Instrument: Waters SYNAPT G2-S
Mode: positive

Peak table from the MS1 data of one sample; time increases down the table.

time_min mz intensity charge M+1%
7.09 279.158 4.8e2 - -
7.09 132.004 3.9e2 - -
7.11 1069.559 2.3e3 1 41
7.11 308.207 1.2e3 - -
7.11 125.987 4.6e2 - -
7.12 116.977 2.1e3 - -
7.14 334.235 8.7e2 - -
7.14 145.031 4.9e2 - -
7.14 204.952 4.3e2 - -
7.18 329.173 1.3e3 - -
7.19 368.278 2.6e3 - -
7.21 972.478 6.5e2 - -
7.21 423.234 5.9e2 - -
7.21 335.219 4.3e2 - -
7.23 200.238 9.0e2 - -
7.23 219.192 3.8e2 - -
7.29 616.463 4.7e2 1 33
7.31 383.297 4.1e2 - -
7.34 228.269 1.2e3 - -
7.34 357.207 1.1e3 - -
7.34 972.486 5.1e2 - -
7.36 445.293 5.0e2 - -
7.41 119.086 3.6e3 - -
7.41 279.232 1.1e3 - -
7.46 337.199 3.8e2 - -
7.48 285.204 9.6e2 - -
7.51 186.186 6.4e2 - -
7.51 796.413 5.4e2 1 61
7.51 674.506 5.2e2 - -
7.53 268.263 6.3e3 - -
7.53 371.327 3.4e3 - -
7.53 337.236 1.6e3 - -
7.53 348.327 7.0e2 - -
7.53 353.209 4.3e2 - -
7.53 293.209 3.9e2 - -
7.56 350.254 2.7e3 - -
7.56 149.060 2.0e3 - -
7.56 321.130 1.4e3 - -
7.56 439.356 4.7e2 - -
7.58 338.108 2.6e3 - -
7.58 307.188 2.0e3 - -
7.58 401.237 3.9e2 - -
7.59 435.200 1.5e3 - -
7.61 229.086 2.2e3 - -
7.61 336.254 3.9e2 - -
7.64 175.133 7.8e3 - -
7.64 346.310 1.9e3 1 21
7.66 518.324 5.2e3 - -
7.66 542.326 2.6e3 - -
7.68 131.004 4.5e2 - -
7.68 337.106 4.0e2 - -
7.70 351.257 9.4e2 - -
7.70 139.988 5.8e2 - -
7.70 220.919 3.8e2 - -
7.71 277.216 7.7e2 - -
7.71 334.235 6.8e2 - -
7.71 171.149 5.6e2 - -
7.71 293.211 4.3e2 - -
7.73 732.544 4.1e2 1 39
7.78 494.324 6.1e3 - -
7.78 823.315 4.1e3 - -
7.78 839.289 2.1e3 1 45
7.78 819.363 1.5e3 - -
7.80 374.326 2.0e3 - -
7.80 640.345 9.6e2 1 46
7.80 306.280 9.3e2 - -
7.83 337.274 4.4e3 1 28
7.83 579.293 1.7e3 - -
7.83 619.283 8.4e2 - -
7.83 275.200 4.8e2 - -
7.83 315.194 4.6e2 - -
7.84 321.204 5.0e2 - -
7.86 272.295 5.1e2 - -
7.86 311.126 3.9e2 - -
7.88 327.078 4.9e3 1 19
7.88 561.283 6.7e2 - -
7.90 568.339 5.6e3 - -
7.90 355.284 9.1e2 - -
7.90 263.238 7.6e2 - -
7.90 245.227 7.0e2 - -
7.90 817.397 4.8e2 1 55
7.90 335.168 4.0e2 - -
7.91 812.442 2.9e3 1 46
7.91 284.295 4.3e2 - -
7.93 318.241 6.5e3 - -
7.93 296.259 1.1e3 - -
7.93 338.277 1.0e3 - -
7.93 334.214 8.3e2 - -
7.93 285.095 4.6e2 - -
7.95 502.329 6.4e3 - -
7.95 483.248 3.5e3 - -
7.95 184.073 2.6e3 - -
7.95 289.154 2.4e3 - -
7.95 604.292 1.5e3 - -
7.95 545.343 1.0e3 - -
7.98 365.136 3.9e3 - -
7.98 241.217 4.8e2 - -
7.98 263.198 3.9e2 - -
8.00 279.232 1.8e3 - -
8.00 275.111 8.7e2 - -
